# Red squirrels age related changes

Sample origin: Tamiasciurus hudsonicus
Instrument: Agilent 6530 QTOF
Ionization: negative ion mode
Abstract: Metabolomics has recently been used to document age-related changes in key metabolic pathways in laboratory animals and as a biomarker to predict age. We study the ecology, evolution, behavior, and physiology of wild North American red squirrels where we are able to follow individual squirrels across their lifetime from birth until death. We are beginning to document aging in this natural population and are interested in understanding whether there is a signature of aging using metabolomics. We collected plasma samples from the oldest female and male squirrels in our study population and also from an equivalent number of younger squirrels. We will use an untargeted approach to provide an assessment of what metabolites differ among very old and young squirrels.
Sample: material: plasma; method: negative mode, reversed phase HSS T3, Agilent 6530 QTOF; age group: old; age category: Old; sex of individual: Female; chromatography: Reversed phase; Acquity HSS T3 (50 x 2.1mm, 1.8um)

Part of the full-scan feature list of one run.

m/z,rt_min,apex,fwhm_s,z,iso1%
474.263,21.90,1.8e4,4,1,28
894.518,21.90,1.1e4,3,1,52
435.159,21.91,2.1e4,5,1,24
377.201,21.92,5.7e5,4,1,20
755.410,21.92,4.4e5,3,1,39
136.992,21.92,3.9e5,4,1,4
413.177,21.92,1.1e5,4,1,21
477.126,21.92,8.8e4,3,1,32
777.391,21.92,7.7e4,3,1,39
496.100,21.92,2.3e4,3,1,32
540.039,21.92,1.3e4,2,-,-
538.043,21.92,1.3e4,2,-,-
73.030,21.92,1.0e4,4,-,-
445.188,21.92,4.3e4,5,1,24
870.517,21.92,3.5e4,4,1,48
357.264,21.92,1.3e4,3,1,24
538.316,21.94,6.1e4,6,1,27
349.239,21.94,4.2e4,4,1,23
528.287,21.94,1.1e4,5,1,29
429.301,21.97,1.2e4,3,1,33
475.306,21.97,1.1e4,3,1,38
564.333,22.01,7.6e5,4,1,30
554.303,22.01,9.1e4,4,1,28
632.319,22.01,3.4e4,4,1,32
249.150,22.01,1.8e4,3,1,18
361.238,22.02,8.9e3,5,1,26
377.271,22.03,1.9e4,10,-,-
995.611,22.03,1.5e4,3,1,55
383.227,22.03,1.2e4,3,1,25
391.288,22.03,1.1e4,10,-,-
476.279,22.04,2.1e5,3,1,24
588.332,22.04,1.3e5,3,1,30
526.316,22.04,7.4e4,3,1,26
578.303,22.04,2.2e4,3,1,32
544.266,22.04,1.1e4,3,1,26
516.286,22.04,1.1e4,3,1,31
100.934,22.05,3.3e4,12,1,13
612.330,22.05,2.4e4,3,1,31
380.257,22.05,2.0e4,5,-,-
116.928,22.05,1.6e4,54,-,-
144.923,22.05,1.3e4,11,1,15
460.364,22.06,1.3e4,3,1,32
450.335,22.06,1.3e4,3,-,-
500.279,22.07,7.8e4,3,1,26
524.278,22.07,2.4e4,3,1,32
321.174,22.09,4.5e4,5,1,18
313.238,22.10,7.0e4,3,1,20
335.220,22.10,9.3e3,2,1,20
632.319,22.12,2.9e4,2,1,30
554.303,22.12,9.0e4,5,1,27
564.333,22.13,1.1e6,4,1,31
367.247,22.13,1.7e4,3,1,22
504.310,22.13,1.2e4,5,1,32
818.593,22.14,5.0e4,3,1,48
955.709,22.14,9.2e3,2,-,-
299.260,22.15,3.4e5,3,1,19
588.332,22.16,1.6e5,4,1,30
612.331,22.16,2.3e4,4,1,34
335.235,22.16,1.3e4,6,1,19
476.280,22.17,7.9e5,3,1,26
995.612,22.17,6.1e4,4,1,55
578.304,22.17,1.0e4,4,1,36
500.280,22.17,2.8e5,3,1,26
524.279,22.17,7.4e4,3,1,28
410.140,22.17,1.2e4,3,1,30
953.564,22.17,1.0e4,3,1,53
971.610,22.18,2.6e4,3,1,57
540.332,22.19,3.9e5,4,1,26
794.591,22.19,9.3e3,3,1,45
530.302,22.20,4.0e4,3,1,26
608.320,22.20,1.3e4,4,1,31
452.279,22.21,2.4e4,3,1,24
531.305,22.21,1.0e4,5,-,-
581.352,22.21,1.0e4,2,-,-
552.332,22.22,1.9e4,4,1,28
349.238,22.22,1.6e4,3,1,23
590.346,22.24,4.2e4,3,1,35
321.175,22.25,5.1e4,7,1,17
144.923,22.25,1.0e4,7,1,17
363.255,22.26,1.2e5,3,1,23
130.944,22.26,3.8e4,6,1,13
100.934,22.26,2.7e4,6,1,13
116.929,22.26,1.3e4,7,-,-
319.264,22.26,9.5e3,3,1,25
297.244,22.27,5.0e4,4,1,19
339.255,22.27,3.1e4,3,1,19
858.585,22.27,1.2e4,3,1,57
608.319,22.28,2.7e4,3,1,28
614.346,22.28,1.0e4,3,1,33
530.304,22.29,8.6e4,6,1,28
626.278,22.29,9.0e3,6,1,44
540.332,22.30,1.2e6,5,1,28
540.533,22.30,8.3e4,4,-,-
480.309,22.32,1.6e4,6,1,27
526.295,22.32,9.6e3,3,-,-
452.280,22.32,2.2e5,3,1,23
400.214,22.32,1.8e4,3,1,29
947.612,22.32,1.6e4,3,1,54
299.204,22.33,1.6e4,3,1,23
566.348,22.34,1.3e5,3,-,-
